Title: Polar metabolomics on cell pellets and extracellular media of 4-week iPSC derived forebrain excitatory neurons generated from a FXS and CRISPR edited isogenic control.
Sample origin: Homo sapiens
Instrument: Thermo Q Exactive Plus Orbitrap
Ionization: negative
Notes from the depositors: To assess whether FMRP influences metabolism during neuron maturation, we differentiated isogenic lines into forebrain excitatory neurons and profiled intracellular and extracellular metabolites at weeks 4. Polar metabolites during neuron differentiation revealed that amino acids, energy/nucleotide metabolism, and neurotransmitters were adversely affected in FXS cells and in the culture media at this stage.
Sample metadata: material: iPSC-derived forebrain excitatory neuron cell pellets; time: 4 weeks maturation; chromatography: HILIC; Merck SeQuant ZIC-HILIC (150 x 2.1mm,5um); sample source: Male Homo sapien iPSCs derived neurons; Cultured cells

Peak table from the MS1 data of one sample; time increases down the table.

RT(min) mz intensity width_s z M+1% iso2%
4.65 279.100 2.5e5 10 - - -
4.65 199.081 2.4e5 11 - - -
4.65 188.065 2.4e5 9 - - -
4.65 236.094 2.1e5 11 - - -
4.65 248.116 1.7e5 4 - - -
4.65 202.109 1.7e5 20 - - -
4.68 121.028 9.1e5 14 - - -
4.68 210.088 2.4e5 21 - - -
4.68 170.996 2.2e5 17 - - -
4.72 258.100 3.2e5 7 - - -
4.72 190.081 2.7e5 45 - - -
4.72 239.069 2.7e5 21 - - -
4.72 294.112 2.5e5 20 - - -
4.72 256.095 2.4e5 21 - - -
4.72 270.111 2.4e5 38 - - -
4.72 260.079 2.0e5 3 - - -
4.72 247.095 2.0e5 6 - - -
4.72 243.063 1.9e5 11 - - -
4.72 185.057 1.9e5 10 - - -
4.72 195.088 1.8e5 8 - - -
4.75 199.081 2.3e5 27 - - -
4.75 208.062 2.2e5 20 - - -
4.75 106.016 2.0e5 6 - - -
4.75 147.075 2.0e5 23 - - -
4.77 73.016 1.2e6 11 - - -
4.77 164.064 3.7e5 10 - - -
4.77 246.100 3.4e5 20 - - -
4.77 129.030 1.9e5 8 - - -
4.77 154.947 1.8e5 11 - - -
4.80 121.029 8.3e5 4 - - -
4.80 237.124 7.4e5 27 1 16 -
4.80 180.066 5.7e5 18 - - -
4.80 204.064 3.4e5 17 - - -
4.80 169.097 2.7e5 28 - - -
4.80 102.055 1.8e5 20 - - -
4.80 351.133 9.5e5 16 1 21 -
4.82 338.038 9.8e5 14 1 10 -
4.82 170.091 7.1e5 17 - - -
4.82 172.957 5.5e5 24 - - -
4.82 162.055 2.8e5 27 - - -
4.82 192.066 2.8e5 18 - - -
4.82 171.102 2.4e5 17 - - -
4.84 328.046 5.4e5 24 1 8 -
4.84 265.148 2.6e5 22 - - -
4.84 95.979 2.0e5 20 - - -
4.84 91.021 1.7e5 7 - - -
4.87 135.030 1.2e6 44 - - -
4.87 164.065 4.6e5 6 - - -
4.87 141.020 4.2e5 37 - - -
4.87 269.116 4.2e5 17 - - -
4.87 257.116 4.2e5 43 - - -
4.87 267.100 3.9e5 17 - - -
4.87 220.084 3.4e5 11 - - -
4.87 163.051 2.9e5 23 - - -
4.87 215.105 2.6e5 35 - - -
4.87 188.046 2.5e5 16 - - -
4.87 144.043 2.4e5 35 - - -
4.87 112.003 2.3e5 11 - - -
4.87 198.042 2.3e5 14 - - -
4.87 134.059 2.1e5 16 - - -
4.87 229.109 2.1e5 4 - - -
4.87 233.104 2.0e5 4 - - -
4.89 174.086 1.7e5 16 - - -
4.91 121.029 8.5e5 9 - - -
4.94 148.070 2.5e5 20 - - -
4.96 91.039 2.8e5 25 - - -
4.96 199.170 2.6e5 34 - - -
4.96 91.021 2.4e5 13 - - -
4.98 219.052 1.8e5 18 - - -
4.98 185.057 1.7e5 10 - - -
5.01 411.057 4.2e5 10 1 11 -
5.01 141.030 3.9e5 16 - - -
5.01 84.019 3.6e5 10 - - -
5.01 156.041 2.3e5 10 - - -
5.01 84.044 2.1e5 7 - - -
5.01 101.982 2.1e5 6 - - -
5.01 163.025 2.0e5 14 - - -
5.01 178.081 1.9e5 7 - - -
5.01 456.154 1.8e5 11 1 15 -
5.03 106.043 3.6e5 10 - - -
5.03 85.039 2.4e5 6 - - -
5.03 156.031 2.4e5 18 - - -
5.03 133.065 1.7e5 18 - - -
5.06 73.016 1.2e6 11 - - -
5.06 120.032 2.4e5 43 - - -
5.06 148.014 2.1e5 16 - - -
5.06 103.029 1.8e5 16 - - -
5.08 103.039 2.6e5 35 - - -
5.10 322.069 1.9e5 11 - - -
5.13 232.084 5.6e5 4 - - -
5.13 227.105 5.2e5 4 - - -
5.13 227.068 3.4e5 5 - - -
5.13 129.045 3.3e5 20 - - -
5.13 163.070 2.5e5 17 - - -
5.13 93.027 2.4e5 13 - - -
5.13 285.111 2.4e5 6 - - -
5.13 176.093 2.4e5 7 - - -
5.13 229.073 2.2e5 6 - - -
5.13 126.066 2.1e5 11 - - -
5.13 280.132 1.9e5 23 - - -
